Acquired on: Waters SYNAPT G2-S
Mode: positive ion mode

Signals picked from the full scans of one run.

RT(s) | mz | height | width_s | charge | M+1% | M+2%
156 | 214.915 | 4.9e2 | 9 | - | - | -
156 | 142.958 | 4.4e2 | 6 | - | - | -
156 | 229.141 | 2.6e2 | 6 | - | - | -
156 | 138.967 | 2.4e2 | 11 | - | - | -
156 | 135.076 | 1.9e2 | 8 | - | - | -
156 | 429.245 | 7.9e1 | 5 | - | - | -
157 | 171.147 | 3.9e2 | 6 | - | - | -
157 | 200.143 | 3.5e2 | 16 | - | - | -
157 | 261.132 | 2.5e2 | 9 | - | - | -
158 | 131.924 | 2.7e2 | 23 | - | - | -
158 | 159.113 | 1.6e2 | 7 | - | - | -
158 | 118.081 | 2.6e2 | 19 | - | - | -
158 | 413.276 | 2.4e2 | 11 | - | - | -
158 | 121.095 | 7.3e1 | 5 | - | - | -
159 | 157.079 | 4.8e2 | 9 | - | - | -
159 | 199.144 | 1.6e2 | 6 | - | - | -
159 | 168.992 | 1.4e2 | 8 | - | - | -
159 | 72.037 | 9.9e1 | 7 | - | - | -
160 | 118.018 | 1.6e2 | 8 | - | - | -
160 | 216.100 | 1.1e2 | 10 | - | - | -
161 | 194.115 | 6.7e2 | 11 | - | - | -
161 | 137.982 | 4.6e2 | 5 | - | - | -
161 | 143.955 | 3.2e2 | 12 | - | - | -
161 | 170.092 | 2.5e2 | 4 | - | - | -
161 | 209.978 | 2.3e2 | 8 | - | - | -
161 | 138.958 | 1.8e2 | 4 | - | - | -
161 | 134.021 | 1.8e2 | 10 | - | - | -
161 | 182.025 | 1.2e2 | 10 | - | - | -
162 | 145.949 | 1.8e2 | 15 | - | - | -
162 | 191.144 | 1.8e2 | 7 | - | - | -
162 | 168.950 | 1.3e2 | 12 | - | - | -
162 | 137.959 | 5.0e2 | 34 | - | - | -
162 | 93.968 | 2.0e2 | 10 | - | - | -
162 | 429.248 | 1.7e2 | 7 | - | - | -
162 | 180.942 | 1.4e2 | 7 | - | - | -
162 | 135.038 | 1.3e2 | 3 | - | - | -
162 | 230.955 | 1.1e2 | 7 | - | - | -
163 | 214.913 | 3.8e2 | 5 | - | - | -
163 | 301.076 | 3.7e2 | 9 | - | - | -
163 | 133.058 | 1.7e2 | 4 | - | - | -
164 | 217.102 | 6.9e2 | 25 | - | - | -
164 | 182.959 | 5.1e2 | 7 | - | - | -
164 | 93.007 | 3.4e2 | 6 | - | - | -
164 | 122.054 | 3.2e2 | 15 | - | - | -
164 | 193.927 | 2.4e2 | 17 | - | - | -
164 | 158.037 | 1.8e2 | 7 | - | - | -
164 | 124.966 | 1.6e2 | 7 | - | - | -
164 | 192.936 | 1.9e2 | 13 | - | - | -
166 | 177.946 | 2.9e2 | 5 | - | - | -
166 | 98.965 | 2.8e2 | 6 | - | - | -
167 | 171.145 | 5.2e2 | 15 | - | - | -
167 | 116.023 | 3.3e2 | 6 | - | - | -
167 | 229.140 | 2.9e2 | 6 | - | - | -
167 | 126.981 | 2.2e2 | 6 | - | - | -
167 | 258.908 | 1.2e2 | 8 | - | - | -
167 | 105.063 | 1.0e2 | 7 | - | - | -
167 | 70.935 | 1.0e2 | 6 | - | - | -
168 | 142.958 | 3.0e2 | 6 | - | - | -
168 | 177.955 | 2.8e2 | 2 | - | - | -
168 | 285.243 | 2.7e2 | 2 | - | - | -
169 | 130.003 | 2.3e2 | 12 | - | - | -
169 | 179.101 | 1.4e2 | 7 | - | - | -
169 | 174.926 | 1.4e2 | 4 | - | - | -
169 | 248.956 | 9.4e1 | 5 | - | - | -
169 | 195.119 | 2.8e2 | 3 | - | - | -
169 | 101.956 | 1.6e2 | 8 | - | - | -
170 | 104.003 | 5.1e2 | 5 | - | - | -
170 | 192.156 | 3.5e2 | 5 | - | - | -
170 | 125.982 | 3.0e2 | 4 | - | - | -
170 | 150.910 | 1.8e2 | 12 | - | - | -
170 | 109.964 | 1.5e2 | 15 | - | - | -
170 | 175.965 | 1.3e2 | 12 | - | - | -
170 | 140.994 | 2.3e2 | 4 | - | - | -
170 | 116.926 | 1.5e2 | 6 | - | - | -
170 | 89.065 | 1.4e2 | 3 | - | - | -
171 | 161.092 | 3.7e2 | 4 | - | - | -
171 | 158.000 | 1.2e2 | 6 | - | - | -
171 | 162.933 | 2.8e2 | 3 | - | - | -
171 | 170.092 | 2.2e2 | 7 | - | - | -
171 | 96.967 | 1.7e2 | 4 | - | - | -
172 | 184.989 | 5.0e2 | 6 | - | - | -
172 | 114.962 | 2.5e2 | 3 | - | - | -
172 | 180.944 | 2.2e2 | 5 | - | - | -
172 | 141.930 | 1.3e2 | 11 | - | - | -
172 | 284.295 | 3.9e2 | 10 | - | - | -
172 | 288.925 | 2.8e2 | 2 | - | - | -
172 | 189.936 | 1.3e2 | 5 | - | - | -
173 | 200.141 | 3.9e2 | 4 | - | - | -
173 | 156.958 | 1.7e2 | 6 | - | - | -
173 | 91.048 | 1.6e2 | 5 | - | - | -
173 | 196.001 | 1.1e2 | 7 | - | - | -
173 | 139.957 | 3.0e2 | 4 | - | - | -
173 | 114.999 | 1.8e2 | 8 | - | - | -
173 | 207.982 | 1.8e2 | 25 | - | - | -
173 | 184.993 | 1.4e2 | 3 | - | - | -
174 | 125.980 | 3.7e2 | 3 | - | - | -
174 | 197.127 | 2.9e2 | 6 | - | - | -
174 | 101.959 | 2.5e2 | 7 | - | - | -
174 | 174.123 | 1.5e2 | 16 | - | - | -
174 | 144.986 | 1.4e2 | 7 | - | - | -
175 | 120.005 | 3.9e2 | 9 | - | - | -
175 | 111.962 | 3.3e2 | 4 | - | - | -
175 | 95.967 | 3.0e2 | 9 | - | - | -
176 | 99.963 | 3.3e2 | 12 | - | - | -
176 | 176.981 | 2.9e2 | 2 | - | - | -
176 | 166.955 | 2.2e2 | 12 | - | - | -
176 | 182.028 | 1.8e2 | 6 | - | - | -
176 | 312.329 | 1.8e2 | 6 | - | - | -
176 | 272.879 | 1.8e2 | 14 | - | - | -
176 | 216.097 | 1.7e2 | 4 | - | - | -
176 | 157.079 | 4.6e2 | 7 | - | - | -
176 | 274.880 | 3.4e2 | 6 | - | - | -
176 | 103.951 | 1.7e2 | 8 | - | - | -
176 | 86.947 | 1.6e2 | 7 | - | - | -
179 | 182.958 | 6.0e2 | 6 | - | - | -
180 | 78.978 | 3.1e2 | 15 | - | - | -
180 | 179.061 | 3.1e2 | 4 | - | - | -
180 | 143.955 | 2.0e2 | 12 | - | - | -
180 | 112.965 | 1.8e2 | 7 | - | - | -
180 | 194.004 | 7.7e1 | 11 | - | - | -
181 | 149.019 | 3.6e2 | 12 | - | - | -
181 | 413.276 | 1.9e2 | 9 | - | - | -
181 | 154.979 | 4.0e2 | 9 | - | - | -
181 | 137.961 | 3.5e2 | 13 | - | - | -
181 | 177.125 | 3.4e2 | 6 | - | - | -
181 | 92.960 | 1.7e2 | 20 | - | - | -
182 | 191.938 | 5.9e2 | 12 | - | - | -
182 | 214.918 | 3.7e2 | 3 | - | - | -
183 | 157.079 | 4.3e2 | 14 | - | - | -
183 | 140.065 | 2.7e2 | 5 | - | - | -
183 | 229.139 | 1.5e2 | 13 | - | - | -
183 | 102.008 | 4.4e2 | 4 | - | - | -
183 | 98.979 | 3.0e2 | 14 | - | - | -
183 | 161.091 | 2.9e2 | 3 | - | - | -
184 | 164.123 | 1.6e2 | 6 | - | - | -
184 | 293.109 | 1.6e2 | 10 | - | - | -
184 | 212.917 | 1.5e2 | 6 | - | - | -
185 | 136.926 | 5.2e2 | 13 | - | - | -
185 | 122.055 | 3.1e2 | 8 | - | - | -
185 | 100.926 | 2.7e2 | 12 | - | - | -
185 | 162.934 | 2.2e2 | 14 | - | - | -
185 | 114.960 | 2.0e2 | 7 | - | - | -
186 | 200.143 | 4.1e2 | 13 | - | - | -
186 | 131.077 | 2.7e2 | 5 | - | - | -
186 | 192.158 | 2.4e2 | 9 | - | - | -
186 | 172.129 | 2.1e2 | 9 | - | - | -
186 | 183.957 | 1.2e2 | 9 | - | - | -
186 | 126.965 | 8.2e1 | 6 | - | - | -
187 | 140.997 | 3.6e2 | 4 | - | - | -
187 | 163.035 | 2.6e2 | 7 | - | - | -
187 | 180.945 | 1.9e2 | 15 | - | - | -
187 | 101.958 | 1.5e2 | 12 | - | - | -
187 | 217.103 | 6.6e2 | 19 | - | - | -
187 | 193.930 | 2.4e2 | 5 | - | - | -
187 | 176.981 | 2.4e2 | 11 | - | - | -
187 | 88.975 | 1.4e2 | 12 | - | - | -
188 | 135.075 | 1.5e2 | 9 | - | - | -
189 | 112.962 | 3.6e2 | 8 | - | - | -
189 | 97.986 | 2.7e2 | 8 | - | - | -
189 | 116.970 | 2.6e2 | 24 | - | - | -
189 | 139.958 | 1.8e2 | 10 | - | - | -
191 | 156.038 | 5.7e2 | 12 | - | - | -
191 | 141.978 | 4.9e2 | 13 | - | - | -
191 | 220.934 | 2.1e2 | 17 | - | - | -
191 | 168.993 | 1.4e2 | 10 | - | - | -
191 | 93.968 | 1.3e2 | 8 | - | - | -
192 | 250.119 | 2.7e2 | 7 | - | - | -
192 | 293.112 | 2.4e2 | 7 | - | - | -
192 | 177.124 | 1.9e2 | 13 | - | - | -
192 | 142.954 | 1.8e2 | 8 | - | - | -
192 | 105.064 | 1.0e2 | 7 | - | - | -
193 | 191.936 | 3.3e2 | 11 | - | - | -
193 | 179.061 | 2.9e2 | 7 | - | - | -
193 | 98.967 | 2.4e2 | 7 | - | - | -
193 | 116.022 | 1.4e2 | 7 | - | - | -
193 | 136.031 | 8.6e1 | 10 | - | - | -
193 | 178.906 | 1.2e2 | 13 | - | - | -
194 | 118.080 | 3.3e2 | 9 | - | - | -
194 | 186.920 | 1.7e2 | 4 | - | - | -
195 | 154.979 | 4.6e2 | 3 | - | - | -
195 | 219.934 | 2.5e2 | 5 | - | - | -
195 | 187.125 | 2.0e2 | 15 | - | - | -
195 | 116.925 | 1.5e2 | 3 | - | - | -
196 | 138.966 | 4.1e2 | 5 | - | - | -
196 | 143.956 | 2.1e2 | 9 | - | - | -
197 | 200.142 | 4.5e2 | 10 | - | - | -
197 | 183.109 | 4.0e2 | 6 | - | - | -
197 | 136.072 | 2.2e2 | 5 | - | - | -
197 | 93.006 | 1.5e2 | 6 | - | - | -
197 | 136.926 | 4.2e2 | 12 | - | - | -
197 | 281.104 | 2.7e2 | 3 | - | - | -
197 | 170.094 | 2.4e2 | 7 | - | - | -
197 | 116.969 | 2.2e2 | 23 | - | - | -
197 | 116.023 | 2.0e2 | 4 | - | - | -
197 | 162.927 | 9.1e1 | 6 | - | - | -
198 | 284.241 | 5.1e2 | 6 | - | - | -
198 | 140.962 | 3.4e2 | 16 | - | - | -
198 | 192.936 | 2.7e2 | 11 | - | - | -
198 | 138.983 | 2.2e2 | 4 | - | - | -
198 | 144.978 | 2.0e2 | 6 | - | - | -
198 | 209.979 | 1.6e2 | 5 | - | - | -
198 | 267.901 | 1.2e2 | 5 | - | - | -
199 | 194.114 | 5.9e2 | 9 | - | - | -
199 | 168.992 | 1.7e2 | 4 | - | - | -
200 | 184.989 | 5.9e2 | 4 | - | - | -
200 | 100.926 | 3.0e2 | 5 | - | - | -
200 | 197.125 | 2.6e2 | 5 | - | - | -
200 | 138.959 | 2.1e2 | 9 | - | - | -
200 | 282.905 | 1.8e2 | 9 | - | - | -
200 | 115.001 | 1.4e2 | 9 | - | - | -
200 | 192.155 | 3.6e2 | 7 | - | - | -
200 | 191.914 | 2.6e2 | 10 | - | - | -
200 | 179.059 | 2.4e2 | 21 | - | - | -
200 | 142.955 | 1.9e2 | 7 | - | - | -
200 | 92.960 | 1.3e2 | 10 | - | - | -
200 | 114.979 | 9.3e1 | 4 | - | - | -
201 | 137.959 | 4.0e2 | 7 | - | - | -
201 | 139.958 | 3.1e2 | 5 | - | - | -
201 | 136.916 | 2.4e2 | 2 | - | - | -
201 | 161.090 | 2.1e2 | 6 | - | - | -
201 | 170.093 | 3.6e2 | 6 | - | - | -
201 | 413.274 | 2.1e2 | 16 | - | - | -
202 | 154.977 | 4.7e2 | 5 | - | - | -
202 | 116.022 | 1.3e2 | 12 | - | - | -
204 | 150.910 | 1.8e2 | 7 | - | - | -
204 | 150.927 | 1.1e2 | 6 | - | - | -
204 | 145.950 | 9.4e1 | 6 | - | - | -
205 | 98.978 | 2.2e2 | 4 | - | - | -
205 | 429.251 | 1.4e2 | 14 | - | - | -
206 | 192.938 | 3.5e2 | 6 | - | - | -
206 | 78.978 | 2.3e2 | 8 | - | - | -
207 | 170.972 | 6.7e2 | 12 | - | - | -
207 | 219.936 | 1.8e2 | 4 | - | - | -
207 | 199.145 | 1.6e2 | 15 | - | - | -
207 | 191.938 | 5.1e2 | 21 | - | - | -
207 | 109.963 | 2.4e2 | 7 | - | - | -
207 | 143.954 | 2.3e2 | 13 | - | - | -
208 | 192.157 | 3.0e2 | 6 | - | - | -
208 | 114.959 | 2.3e2 | 7 | - | - | -
208 | 171.144 | 5.2e2 | 4 | - | - | -
208 | 301.077 | 3.7e2 | 15 | - | - | -
208 | 174.144 | 1.6e2 | 4 | - | - | -
208 | 112.047 | 1.5e2 | 12 | - | - | -
209 | 182.025 | 1.8e2 | 13 | - | - | -
209 | 284.297 | 4.6e2 | 7 | - | - | -
209 | 96.931 | 1.8e2 | 4 | - | - | -
209 | 112.966 | 1.7e2 | 5 | - | - | -
210 | 230.888 | 3.5e2 | 13 | - | - | -
210 | 141.978 | 3.3e2 | 7 | - | - | -
210 | 136.917 | 2.8e2 | 4 | - | - | -
211 | 209.979 | 2.4e2 | 7 | - | - | -
211 | 191.913 | 2.0e2 | 4 | - | - | -
211 | 101.958 | 1.8e2 | 7 | - | - | -
211 | 152.975 | 1.4e2 | 7 | - | - | -
211 | 181.982 | 1.4e2 | 7 | - | - | -
212 | 182.960 | 2.7e2 | 3 | - | - | -
212 | 114.978 | 2.0e2 | 12 | - | - | -
212 | 127.950 | 3.4e2 | 5 | - | - | -
212 | 180.943 | 2.2e2 | 3 | - | - | -
212 | 119.080 | 1.0e2 | 9 | - | - | -
213 | 86.012 | 3.3e2 | 7 | - | - | -
213 | 184.989 | 4.6e2 | 5 | - | - | -
213 | 127.974 | 4.1e2 | 4 | - | - | -
213 | 219.934 | 2.9e2 | 4 | - | - | -
213 | 154.979 | 2.6e2 | 7 | - | - | -
213 | 141.930 | 2.4e2 | 8 | - | - | -
213 | 166.954 | 2.3e2 | 4 | - | - | -
213 | 116.972 | 1.2e2 | 7 | - | - | -
214 | 139.983 | 7.0e2 | 13 | - | - | -
214 | 171.146 | 5.4e2 | 7 | - | - | -
214 | 157.081 | 4.7e2 | 5 | - | - | -
214 | 140.997 | 3.7e2 | 8 | - | - | -
214 | 173.074 | 4.1e2 | 6 | - | - | -
214 | 293.111 | 3.3e2 | 6 | - | - | -
214 | 100.950 | 3.2e2 | 6 | - | - | -
214 | 246.859 | 2.0e2 | 9 | - | - | -
214 | 168.996 | 1.6e2 | 7 | - | - | -
214 | 90.970 | 9.3e1 | 4 | - | - | -
216 | 122.054 | 4.8e2 | 5 | - | - | -
216 | 161.008 | 4.5e2 | 9 | - | - | -
216 | 131.924 | 3.8e2 | 7 | - | - | -
216 | 177.943 | 2.5e2 | 8 | - | - | -
217 | 199.147 | 1.8e2 | 5 | - | - | -
217 | 192.936 | 3.1e2 | 6 | - | - | -
217 | 312.331 | 1.6e2 | 7 | - | - | -
217 | 190.939 | 1.1e2 | 7 | - | - | -
218 | 149.018 | 3.5e2 | 6 | - | - | -
218 | 114.960 | 1.5e2 | 9 | - | - | -
218 | 109.963 | 1.2e2 | 7 | - | - | -
218 | 175.917 | 1.1e2 | 6 | - | - | -
218 | 136.927 | 4.5e2 | 8 | - | - | -
218 | 177.123 | 2.2e2 | 3 | - | - | -
218 | 240.883 | 1.1e2 | 7 | - | - | -
219 | 125.981 | 4.0e2 | 9 | - | - | -
219 | 193.927 | 3.3e2 | 14 | - | - | -
219 | 143.953 | 1.9e2 | 3 | - | - | -
219 | 158.968 | 1.7e2 | 9 | - | - | -
219 | 220.932 | 1.7e2 | 8 | - | - | -
219 | 92.960 | 1.4e2 | 3 | - | - | -
219 | 156.037 | 5.9e2 | 4 | - | - | -
219 | 200.142 | 3.9e2 | 4 | - | - | -
219 | 209.978 | 1.5e2 | 15 | - | - | -
219 | 163.107 | 1.2e2 | 3 | - | - | -
220 | 139.958 | 2.8e2 | 2 | - | - | -
220 | 163.035 | 2.7e2 | 4 | - | - | -
221 | 191.936 | 3.8e2 | 7 | - | - | -
221 | 141.978 | 2.7e2 | 3 | - | - | -
221 | 284.296 | 3.5e2 | 7 | - | - | -
221 | 184.881 | 2.2e2 | 4 | - | - | -
221 | 98.964 | 2.0e2 | 7 | - | - | -
221 | 156.958 | 1.1e2 | 6 | - | - | -
222 | 280.870 | 8.1e1 | 5 | - | - | -
222 | 157.081 | 2.5e2 | 10 | - | - | -
222 | 230.891 | 2.1e2 | 8 | - | - | -
222 | 177.124 | 1.5e2 | 5 | - | - | -
222 | 171.097 | 9.4e1 | 5 | - | - | -
223 | 161.092 | 3.9e2 | 4 | - | - | -
223 | 78.978 | 2.3e2 | 2 | - | - | -
223 | 91.048 | 1.9e2 | 13 | - | - | -
224 | 312.329 | 2.1e2 | 3 | - | - | -
224 | 281.053 | 1.1e2 | 4 | - | - | -
224 | 140.999 | 5.0e2 | 5 | - | - | -
225 | 154.977 | 4.4e2 | 7 | - | - | -
225 | 184.990 | 5.6e2 | 13 | - | - | -
225 | 197.124 | 2.5e2 | 7 | - | - | -
225 | 138.967 | 2.3e2 | 3 | - | - | -
225 | 179.060 | 2.0e2 | 6 | - | - | -
225 | 126.978 | 1.6e2 | 6 | - | - | -
225 | 115.000 | 1.2e2 | 5 | - | - | -
225 | 172.149 | 8.0e1 | 7 | - | - | -
226 | 170.974 | 7.5e2 | 7 | - | - | -
226 | 261.127 | 1.6e2 | 5 | - | - | -
226 | 125.981 | 4.2e2 | 7 | - | - | -
226 | 280.876 | 1.8e2 | 5 | - | - | -
226 | 136.916 | 1.6e2 | 8 | - | - | -
226 | 90.970 | 1.1e2 | 6 | - | - | -
227 | 140.962 | 4.5e2 | 7 | - | - | -
227 | 78.979 | 2.7e2 | 6 | - | - | -
227 | 176.981 | 2.0e2 | 9 | - | - | -
227 | 112.963 | 2.0e2 | 8 | - | - | -
227 | 145.029 | 1.7e2 | 9 | - | - | -
229 | 98.980 | 3.1e2 | 8 | - | - | -
229 | 120.006 | 2.6e2 | 8 | - | - | -
229 | 118.080 | 2.0e2 | 20 | - | - | -
229 | 162.933 | 1.8e2 | 7 | - | - | -
229 | 187.125 | 1.3e2 | 5 | - | - | -
230 | 149.017 | 3.3e2 | 4 | - | - | -
230 | 89.063 | 1.5e2 | 5 | - | - | -
230 | 160.959 | 1.3e2 | 3 | - | - | -
230 | 429.245 | 9.2e1 | 6 | - | - | -
230 | 150.910 | 1.4e2 | 4 | - | - | -
230 | 103.949 | 1.4e2 | 10 | - | - | -
230 | 191.914 | 1.1e2 | 9 | - | - | -
230 | 88.976 | 7.5e1 | 4 | - | - | -
231 | 143.954 | 2.6e2 | 9 | - | - | -
231 | 194.949 | 1.2e2 | 5 | - | - | -
231 | 214.140 | 8.9e1 | 7 | - | - | -
231 | 282.906 | 1.7e2 | 9 | - | - | -
231 | 281.100 | 1.3e2 | 7 | - | - | -
232 | 170.972 | 4.4e2 | 4 | - | - | -
232 | 126.982 | 3.5e2 | 10 | - | - | -
232 | 192.156 | 3.1e2 | 13 | - | - | -
232 | 110.002 | 2.3e2 | 5 | - | - | -
232 | 157.999 | 1.2e2 | 4 | - | - | -
232 | 302.083 | 1.2e2 | 4 | - | - | -
233 | 239.146 | 1.2e2 | 5 | - | - | -
234 | 139.983 | 7.0e2 | 13 | - | - | -
234 | 195.118 | 3.2e2 | 5 | - | - | -
234 | 172.130 | 2.6e2 | 13 | - | - | -
234 | 141.929 | 1.1e2 | 4 | - | - | -
235 | 171.144 | 4.8e2 | 9 | - | - | -
235 | 182.958 | 4.7e2 | 10 | - | - | -
235 | 136.916 | 1.9e2 | 5 | - | - | -
235 | 413.273 | 1.3e2 | 5 | - | - | -
235 | 124.966 | 9.0e1 | 4 | - | - | -
235 | 131.999 | 2.2e2 | 3 | - | - | -
236 | 140.064 | 2.3e2 | 5 | - | - | -
236 | 114.959 | 1.9e2 | 7 | - | - | -
236 | 177.125 | 1.9e2 | 11 | - | - | -
236 | 114.086 | 1.9e2 | 35 | - | - | -
236 | 168.010 | 1.2e2 | 4 | - | - | -
237 | 280.098 | 8.8e2 | 4 | - | - | -
237 | 116.023 | 2.2e2 | 7 | - | - | -
238 | 230.889 | 5.1e2 | 9 | - | - | -
238 | 158.092 | 2.1e2 | 7 | - | - | -
238 | 144.976 | 1.3e2 | 8 | - | - | -
238 | 284.296 | 3.7e2 | 19 | - | - | -
238 | 180.942 | 1.4e2 | 5 | - | - | -
238 | 317.049 | 8.8e1 | 5 | - | - | -
239 | 156.037 | 5.5e2 | 4 | - | - | -
239 | 95.967 | 3.2e2 | 4 | - | - | -
239 | 116.970 | 3.0e2 | 9 | - | - | -
239 | 100.926 | 2.1e2 | 12 | - | - | -
239 | 282.906 | 2.0e2 | 6 | - | - | -
239 | 126.965 | 1.7e2 | 5 | - | - | -
240 | 194.949 | 1.9e2 | 5 | - | - | -
240 | 264.900 | 1.4e2 | 9 | - | - | -
240 | 235.047 | 1.2e2 | 8 | - | - | -
240 | 233.077 | 1.0e2 | 7 | - | - | -
242 | 138.967 | 1.8e2 | 7 | - | - | -
